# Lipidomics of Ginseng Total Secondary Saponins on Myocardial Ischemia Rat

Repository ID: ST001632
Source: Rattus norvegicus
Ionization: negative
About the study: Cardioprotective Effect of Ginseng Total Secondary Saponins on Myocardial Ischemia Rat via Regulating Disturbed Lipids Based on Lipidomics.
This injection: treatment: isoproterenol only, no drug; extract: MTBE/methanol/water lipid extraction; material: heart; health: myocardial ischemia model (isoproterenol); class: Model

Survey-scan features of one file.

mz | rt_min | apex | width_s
528.344 | 8.52 | 2.9e3 | 5
591.305 | 8.52 | 2.8e3 | 5
1034.629 | 8.52 | 2.7e3 | 4
528.200 | 8.52 | 1.5e3 | 4
528.383 | 8.52 | 1.3e3 | 5
614.289 | 8.52 | 7.2e2 | 11
664.283 | 8.54 | 1.5e4 | 7
1079.608 | 8.54 | 1.5e4 | 5
928.568 | 8.54 | 1.1e4 | 8
586.314 | 8.54 | 9.9e3 | 5
585.242 | 8.54 | 6.9e3 | 8
732.271 | 8.54 | 5.8e3 | 7
528.337 | 8.54 | 3.2e3 | 4
658.267 | 8.54 | 3.0e3 | 8
586.267 | 8.54 | 2.9e3 | 14
612.270 | 8.54 | 1.6e3 | 5
528.424 | 8.54 | 1.1e3 | 9
528.399 | 8.54 | 1.1e3 | 5
528.404 | 8.54 | 1.0e3 | 4
1037.658 | 8.56 | 8.8e3 | 5
742.499 | 8.56 | 3.3e3 | 26
528.340 | 8.56 | 2.6e3 | 7
601.361 | 8.56 | 2.2e3 | 5
800.258 | 8.56 | 2.0e3 | 8
517.254 | 8.58 | 1.3e4 | 8
622.333 | 8.58 | 9.9e3 | 7
529.305 | 8.58 | 7.1e3 | 4
958.615 | 8.58 | 6.6e3 | 4
536.299 | 8.58 | 6.4e3 | 8
1127.771 | 8.58 | 3.6e3 | 5
653.228 | 8.58 | 2.5e3 | 5
1049.595 | 8.59 | 1.3e4 | 5
1128.637 | 8.59 | 1.1e4 | 5
1078.622 | 8.59 | 4.3e3 | 4
829.558 | 8.59 | 4.2e3 | 21
1150.620 | 8.59 | 3.4e3 | 4
940.646 | 8.59 | 3.0e3 | 15
1075.673 | 8.59 | 2.2e3 | 7
735.294 | 8.61 | 1.4e4 | 7
827.561 | 8.61 | 1.2e4 | 41
